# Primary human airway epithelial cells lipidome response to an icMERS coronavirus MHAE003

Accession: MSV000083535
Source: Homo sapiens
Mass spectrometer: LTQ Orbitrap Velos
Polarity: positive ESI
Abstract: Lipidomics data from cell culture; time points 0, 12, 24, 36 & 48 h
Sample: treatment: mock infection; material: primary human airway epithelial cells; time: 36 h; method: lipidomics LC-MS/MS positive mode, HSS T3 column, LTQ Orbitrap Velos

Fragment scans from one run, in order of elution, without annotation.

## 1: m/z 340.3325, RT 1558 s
267.294   100%;
280.351   36%;
312.385   84%;
322.338   59%;
323.334   11%

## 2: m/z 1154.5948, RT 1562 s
355.321   12%;
501.850   8%;
532.497   12%;
569.436   12%;
642.372   13%;
655.357   9%;
713.440   10%;
784.898   19%;
805.710   10%;
818.573   17%;
852.638   13%;
898.794   21%;
921.835   13%;
947.675   17%;
999.588   13%;
1000.847   18%;
1038.986   13%;
1082.688   12%;
1096.967   18%;
1136.482   20%;
1137.719   100%;
1154.587   81%

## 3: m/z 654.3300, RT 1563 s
97.100   5%;
116.107   5%;
123.116   4%;
133.085   10%;
140.143   5%;
227.205   4%;
283.261   21%;
309.278   87%;
310.281   100%;
311.284   70%;
351.830   4%;
537.522   4%;
598.238   6%

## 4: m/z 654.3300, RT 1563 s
309.282   10%;
310.248   13%;
598.486   5%;
635.589   6%;
636.597   49%;
637.456   100%

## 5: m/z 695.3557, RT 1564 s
325.344   13%;
371.323   13%;
439.396   12%;
506.581   13%;
571.676   9%;
597.603   36%;
608.700   13%;
621.546   44%;
622.577   16%;
634.639   8%;
635.591   22%;
636.512   10%;
637.583   17%;
638.554   14%;
639.510   26%;
651.570   11%;
659.737   11%;
663.528   15%;
665.743   9%;
676.594   35%;
677.620   100%;
678.615   23%

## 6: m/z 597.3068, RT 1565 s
256.117   7%;
340.221   26%;
341.238   27%;
369.255   6%;
391.410   7%;
499.412   7%;
509.559   7%;
521.563   10%;
523.525   13%;
536.564   8%;
537.576   29%;
539.517   16%;
540.376   15%;
541.274   53%;
551.584   8%;
553.428   7%;
561.492   7%;
565.546   7%;
567.548   7%;
578.479   50%;
579.462   100%;
580.628   11%

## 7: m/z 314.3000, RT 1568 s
95.096   5%;
239.242   11%;
240.221   5%;
257.250   13%;
286.324   5%;
296.293   100%;
297.089   6%

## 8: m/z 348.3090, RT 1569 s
89.086   11%;
109.126   7%;
133.137   12%;
134.038   6%;
151.110   68%;
152.095   28%;
154.100   8%;
222.160   8%;
250.236   8%;
264.250   10%;
285.312   6%;
286.335   17%;
288.150   13%;
290.254   8%;
292.209   8%;
293.153   7%;
302.376   6%;
304.335   8%;
306.241   7%;
313.364   6%;
330.310   100%;
331.257   58%

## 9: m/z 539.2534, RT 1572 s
159.039   42%;
174.975   15%;
231.078   31%;
253.108   16%;
283.324   4%;
379.382   4%;
483.256   100%;
520.516   5%;
521.483   28%;
522.394   25%

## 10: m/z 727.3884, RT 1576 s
146.981   26%;
184.072   7%;
310.281   4%;
369.181   22%;
521.417   5%;
522.419   6%;
543.400   63%;
544.403   100%;
544.497   8%;
557.201   6%;
613.267   61%;
667.394   7%;
668.394   16%;
669.329   73%

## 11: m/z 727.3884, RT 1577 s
543.462   10%;
544.480   5%;
628.651   9%;
667.504   72%;
668.552   34%;
669.450   100%;
708.686   5%;
709.682   8%

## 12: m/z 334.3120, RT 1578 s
109.085   4%;
127.096   16%;
168.148   9%;
180.169   51%;
180.821   4%;
190.169   6%;
194.231   100%;
204.188   4%;
208.194   39%;
218.239   6%;
222.184   7%;
236.142   5%;
306.369   27%;
316.349   79%;
317.191   4%

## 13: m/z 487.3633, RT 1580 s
203.197   9%;
249.256   5%;
251.233   12%;
347.323   7%;
360.369   44%;
361.273   36%;
365.372   8%;
375.405   5%;
402.463   5%;
424.500   5%;
427.500   17%;
429.510   19%;
430.463   6%;
431.401   39%;
441.506   6%;
443.428   14%;
444.458   6%;
451.455   20%;
452.530   5%;
468.557   38%;
469.469   100%;
470.322   16%

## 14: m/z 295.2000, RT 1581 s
81.076   6%;
83.095   7%;
95.056   8%;
97.103   16%;
111.125   12%;
123.093   15%;
125.135   7%;
127.133   9%;
137.136   15%;
151.200   19%;
165.120   10%;
180.129   8%;
181.172   8%;
182.201   5%;
193.146   10%;
197.248   5%;
238.264   32%;
239.286   8%;
249.225   10%;
259.271   13%;
277.298   100%;
278.266   16%

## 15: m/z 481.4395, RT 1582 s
359.399   5%;
407.426   6%;
421.389   14%;
423.475   12%;
425.464   11%;
435.463   6%;
445.490   19%;
449.464   8%;
462.448   22%;
463.473   100%;
464.414   15%

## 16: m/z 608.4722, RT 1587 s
309.344   32%;
496.499   4%;
590.768   11%;
591.527   100%

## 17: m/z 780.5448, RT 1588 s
171.088   37%;
227.146   100%;
227.761   6%;
487.410   5%;
721.599   11%;
762.934   13%;
763.647   43%

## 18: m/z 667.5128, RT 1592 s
184.072   4%;
376.258   14%;
440.290   14%;
496.352   100%;
524.348   24%;
543.398   12%;
580.409   96%

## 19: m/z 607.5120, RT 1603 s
383.305   13%;
453.417   7%;
474.496   25%;
487.562   5%;
495.452   100%;
496.160   5%;
504.531   17%;
517.546   4%;
551.407   5%;
560.595   24%;
589.520   12%;
590.589   41%

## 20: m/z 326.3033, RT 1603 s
95.085   46%;
97.101   32%;
109.101   48%;
111.116   15%;
123.116   25%;
137.132   11%;
249.257   14%;
255.267   5%;
267.267   100%;
296.293   5%;
298.309   63%;
308.294   10%

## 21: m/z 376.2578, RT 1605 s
149.107   6%;
165.170   5%;
193.220   6%;
207.111   6%;
236.278   5%;
249.091   5%;
250.165   6%;
293.195   29%;
302.198   21%;
316.320   5%;
320.246   6%;
340.399   5%;
357.373   16%;
358.342   100%;
359.263   22%

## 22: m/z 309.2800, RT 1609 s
95.090   5%;
97.112   4%;
109.103   6%;
111.126   5%;
123.084   8%;
137.169   7%;
151.109   9%;
155.174   5%;
165.131   17%;
179.189   11%;
183.109   7%;
193.208   9%;
197.224   7%;
207.192   14%;
211.165   7%;
221.189   4%;
225.178   10%;
239.217   7%;
253.208   9%;
263.294   23%;
273.284   12%;
291.293   100%

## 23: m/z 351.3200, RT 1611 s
95.033   4%;
109.070   16%;
123.057   11%;
137.069   6%;
151.107   9%;
165.103   7%;
191.236   6%;
207.164   8%;
225.209   5%;
239.245   4%;
267.277   5%;
275.323   5%;
277.294   5%;
291.337   5%;
293.268   92%;
295.214   10%;
305.334   6%;
309.323   12%;
315.388   14%;
333.289   100%;
334.181   4%

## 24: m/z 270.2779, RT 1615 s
137.183   4%;
138.175   4%;
158.121   10%;
206.177   8%;
207.208   8%;
210.110   18%;
211.120   5%;
214.202   7%;
228.162   9%;
234.274   24%;
252.234   100%;
253.279   33%

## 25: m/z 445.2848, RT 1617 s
323.196   7%;
389.231   100%;
427.350   17%;
428.989   17%

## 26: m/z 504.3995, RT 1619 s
138.086   7%;
251.150   6%;
321.296   11%;
361.235   26%;
364.359   7%;
377.231   15%;
378.233   34%;
391.367   9%;
392.330   33%;
443.242   9%;
444.494   9%;
445.420   5%;
446.419   7%;
448.431   9%;
461.431   8%;
476.501   38%;
485.426   6%;
486.470   40%;
487.403   100%

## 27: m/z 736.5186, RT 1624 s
171.124   48%;
227.157   100%;
227.771   7%;
487.375   4%;
654.545   6%;
718.773   8%;
719.601   66%

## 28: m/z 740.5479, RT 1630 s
171.094   37%;
227.177   100%;
359.218   4%;
722.541   4%;
723.594   12%

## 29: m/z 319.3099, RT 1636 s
83.119   4%;
109.121   8%;
121.122   6%;
123.129   8%;
125.142   4%;
163.198   13%;
175.193   4%;
179.215   12%;
207.216   9%;
217.256   11%;
235.266   14%;
245.306   17%;
249.259   6%;
259.169   8%;
261.321   7%;
273.262   58%;
277.291   4%;
300.351   22%;
301.317   100%;
302.192   5%

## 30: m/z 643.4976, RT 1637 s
472.374   3%;
489.377   10%;
557.440   17%;
558.435   24%;
571.456   1%;
587.437   2%;
643.499   100%

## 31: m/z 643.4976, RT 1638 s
472.438   5%;
489.455   17%;
528.460   5%;
531.526   5%;
557.517   100%;
558.531   90%;
587.531   13%;
613.585   13%;
625.490   6%

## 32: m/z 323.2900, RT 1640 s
95.108   5%;
109.125   10%;
111.109   6%;
123.007   10%;
137.095   7%;
151.160   10%;
155.077   4%;
179.163   8%;
183.114   5%;
193.243   5%;
211.172   5%;
221.245   6%;
225.222   7%;
239.256   8%;
247.301   6%;
265.265   8%;
267.330   8%;
277.339   10%;
279.343   5%;
287.303   16%;
305.337   100%;
306.205   5%

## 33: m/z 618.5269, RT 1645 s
351.296   7%;
463.433   19%;
464.452   8%;
506.443   100%;
600.452   6%

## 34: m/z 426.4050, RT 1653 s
300.236   4%;
310.382   5%;
314.233   5%;
366.408   13%;
369.398   4%;
370.319   32%;
380.362   6%;
390.389   5%;
391.445   15%;
408.413   100%;
409.370   56%

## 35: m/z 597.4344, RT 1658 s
283.182   21%;
284.268   30%;
509.553   4%;
521.230   6%;
523.483   6%;
537.558   9%;
539.562   11%;
541.449   13%;
565.558   5%;
572.556   13%;
578.657   7%;
579.517   44%;
580.541   100%

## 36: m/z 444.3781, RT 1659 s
149.059   6%;
311.294   100%;
426.342   5%

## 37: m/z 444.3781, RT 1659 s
257.260   8%;
258.198   6%;
311.313   97%;
318.258   9%;
359.220   5%;
369.419   5%;
370.378   5%;
371.357   8%;
372.383   19%;
380.350   5%;
384.316   16%;
385.426   6%;
386.368   11%;
388.343   18%;
402.463   5%;
408.473   8%;
409.434   5%;
412.416   5%;
416.455   9%;
425.438   27%;
426.479   100%;
427.370   42%

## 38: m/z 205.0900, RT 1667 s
134.991   100%;
149.048   17%;
163.092   16%

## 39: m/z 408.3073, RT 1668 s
220.183   21%;
221.189   88%;
222.197   19%;
248.233   11%;
249.203   27%;
250.222   100%;
266.227   70%;
267.207   5%;
294.199   4%;
350.418   6%;
362.405   70%;
363.313   6%;
389.439   27%;
390.425   52%;
391.400   78%;
406.415   17%

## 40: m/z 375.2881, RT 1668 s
97.101   36%;
111.117   31%;
135.080   21%;
149.059   74%;
179.070   25%;
189.090   44%;
189.127   21%;
193.085   44%;
203.106   53%;
203.142   31%;
207.101   55%;
217.122   35%;
221.116   27%;
229.158   27%;
231.137   55%;
235.132   17%;
245.153   29%;
259.169   24%;
273.184   40%;
339.267   21%;
357.278   100%;
375.293   53%

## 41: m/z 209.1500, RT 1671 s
95.087   9%;
109.065   6%;
125.105   4%;
147.093   5%;
149.075   22%;
153.147   5%;
163.115   13%;
167.032   5%;
173.120   57%;
191.107   100%;
192.067   9%

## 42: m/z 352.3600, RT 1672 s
125.149   11%;
142.174   45%;
156.094   18%;
170.152   28%;
184.178   39%;
198.225   45%;
212.209   66%;
226.207   67%;
240.257   100%;
254.260   93%;
268.312   81%;
282.309   78%;
293.352   7%;
294.369   16%;
295.730   7%;
296.366   58%;
306.229   4%;
316.392   8%;
320.364   6%;
334.386   64%;
335.328   23%

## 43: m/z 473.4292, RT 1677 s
228.214   4%;
239.255   5%;
244.204   10%;
347.266   6%;
351.392   6%;
399.335   5%;
413.391   38%;
415.466   15%;
417.244   86%;
418.261   7%;
429.386   9%;
431.444   6%;
437.339   7%;
454.452   5%;
455.443   100%;
456.432   41%

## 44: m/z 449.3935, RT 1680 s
123.071   4%;
225.244   8%;
239.196   6%;
333.310   5%;
337.342   80%;
351.389   15%;
389.398   14%;
391.448   18%;
392.444   5%;
393.366   15%;
403.494   4%;
407.500   4%;
413.487   17%;
417.431   11%;
431.419   100%;
432.414   9%

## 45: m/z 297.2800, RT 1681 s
199.138   5%;
213.173   5%;
227.200   4%;
241.210   4%;
247.256   23%;
261.237   6%;
265.250   100%;
279.281   21%

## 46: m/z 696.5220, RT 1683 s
171.057   42%;
227.123   100%;
635.796   4%;
636.647   4%;
638.494   7%;
678.684   11%;
679.528   13%

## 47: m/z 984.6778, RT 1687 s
199.113   22%;
227.156   100%;
331.236   4%;
337.295   7%;
531.420   5%;
966.688   6%;
967.822   39%

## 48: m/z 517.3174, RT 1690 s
233.210   5%;
235.187   6%;
311.350   5%;
376.352   6%;
377.256   18%;
391.185   15%;
405.304   8%;
417.469   5%;
429.446   6%;
433.428   8%;
435.352   15%;
443.436   10%;
457.450   12%;
459.657   24%;
461.350   25%;
471.459   11%;
473.321   7%;
475.527   7%;
481.521   8%;
498.600   19%;
499.487   100%;
500.408   9%

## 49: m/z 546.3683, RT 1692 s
171.142   8%;
293.284   5%;
391.346   4%;
403.204   5%;
406.480   7%;
433.407   5%;
459.318   63%;
471.467   4%;
485.489   5%;
486.390   11%;
487.447   9%;
488.388   10%;
490.597   9%;
502.369   5%;
503.417   5%;
509.594   6%;
510.450   12%;
511.429   8%;
527.581   32%;
528.517   50%;
529.417   100%;
530.333   7%

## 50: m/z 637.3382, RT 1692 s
165.031   15%;
241.062   7%;
297.124   12%;
353.187   99%;
393.085   6%;
525.160   6%;
525.222   22%;
581.283   92%;
637.342   100%

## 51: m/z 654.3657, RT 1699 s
195.023   7%;
196.134   100%;
581.926   4%;
582.685   16%;
595.526   7%;
596.471   5%;
636.407   15%;
637.420   75%

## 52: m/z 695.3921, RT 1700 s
102.128   100%;
353.187   10%;
510.367   4%;
581.277   10%;
637.339   10%

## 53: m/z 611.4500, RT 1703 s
149.044   11%;
167.055   5%;
199.132   13%;
213.148   12%;
221.084   19%;
222.084   9%;
239.094   15%;
240.095   7%;
281.050   8%;
282.051   7%;
285.008   14%;
286.009   10%;
299.061   16%;
300.061   15%;
309.278   32%;
355.069   73%;
356.069   100%;
376.307   6%;
401.984   6%;
415.035   6%;
416.035   13%;
419.992   6%

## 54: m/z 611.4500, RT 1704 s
355.101   24%;
356.107   36%;
586.900   6%;
593.692   7%;
594.532   100%;
595.434   6%

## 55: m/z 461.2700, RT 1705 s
403.293   7%;
404.275   48%;
405.227   100%;
405.881   5%;
443.397   10%

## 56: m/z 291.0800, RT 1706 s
109.103   12%;
123.068   17%;
137.151   17%;
151.181   15%;
163.185   10%;
165.122   19%;
177.219   9%;
179.104   11%;
189.215   8%;
193.240   9%;
203.141   7%;
207.170   24%;
217.181   8%;
221.205   12%;
231.214   12%;
233.231   9%;
234.184   8%;
235.185   12%;
263.135   18%;
272.226   9%;
273.219   100%;
274.278   16%

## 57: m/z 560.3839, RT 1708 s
357.043   6%;
392.397   12%;
419.387   63%;
447.505   11%;
448.515   41%;
459.386   12%;
473.330   7%;
475.430   7%;
476.398   5%;
483.474   6%;
500.397   13%;
501.425   6%;
502.450   23%;
503.414   10%;
504.412   18%;
515.706   6%;
524.485   5%;
525.442   15%;
541.569   26%;
542.491   100%;
543.473   45%;
544.278   6%

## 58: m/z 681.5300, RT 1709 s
102.067   4%;
102.127   6%;
117.091   6%;
133.085   45%;
177.111   15%;
184.073   5%;
510.368   21%;
594.425   100%;
681.535   21%

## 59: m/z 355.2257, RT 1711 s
103.067   17%;
115.095   17%;
125.138   4%;
175.164   8%;
176.143   5%;
185.183   6%;
200.238   6%;
221.212   4%;
239.246   34%;
253.289   7%;
267.224   6%;
269.249   10%;
271.298   5%;
281.318   4%;
295.337   10%;
299.211   100%;
313.316   7%;
319.320   9%;
336.361   27%;
337.331   55%;
338.292   9%

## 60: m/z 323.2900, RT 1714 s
109.076   10%;
111.042   7%;
123.093   12%;
151.128   10%;
165.178   11%;
179.165   12%;
183.142   10%;
193.136   11%;
197.153   13%;
207.199   7%;
211.161   12%;
221.246   10%;
225.280   11%;
235.241   8%;
239.297   21%;
249.278   11%;
253.282   17%;
265.251   12%;
267.241   17%;
277.301   17%;
287.267   19%;
305.317   100%

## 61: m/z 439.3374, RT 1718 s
197.135   6%;
211.156   5%;
225.264   6%;
239.247   5%;
253.173   5%;
309.352   6%;
323.287   9%;
335.272   7%;
337.355   6%;
351.431   7%;
365.318   16%;
379.264   18%;
381.348   5%;
382.313   10%;
383.280   54%;
391.429   5%;
393.328   6%;
403.396   14%;
411.469   6%;
420.464   23%;
421.406   100%;
422.373   16%

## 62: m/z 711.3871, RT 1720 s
255.164   5%;
309.356   5%;
357.203   4%;
595.467   100%;
596.589   20%;
612.707   5%;
613.701   5%;
624.837   5%;
626.549   5%;
651.612   11%;
652.691   7%;
653.442   58%;
655.515   7%;
666.708   5%;
674.838   5%;
675.692   8%;
692.789   14%;
693.587   32%;
694.471   14%

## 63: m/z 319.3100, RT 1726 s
95.081   6%;
123.136   7%;
135.077   22%;
137.162   4%;
149.128   13%;
151.103   12%;
163.174   9%;
165.195   14%;
175.179   10%;
177.213   8%;
179.182   12%;
189.208   9%;
191.211   7%;
193.152   13%;
203.244   11%;
217.235   6%;
231.279   4%;
235.298   5%;
245.234   31%;
301.328   100%;
302.236   6%
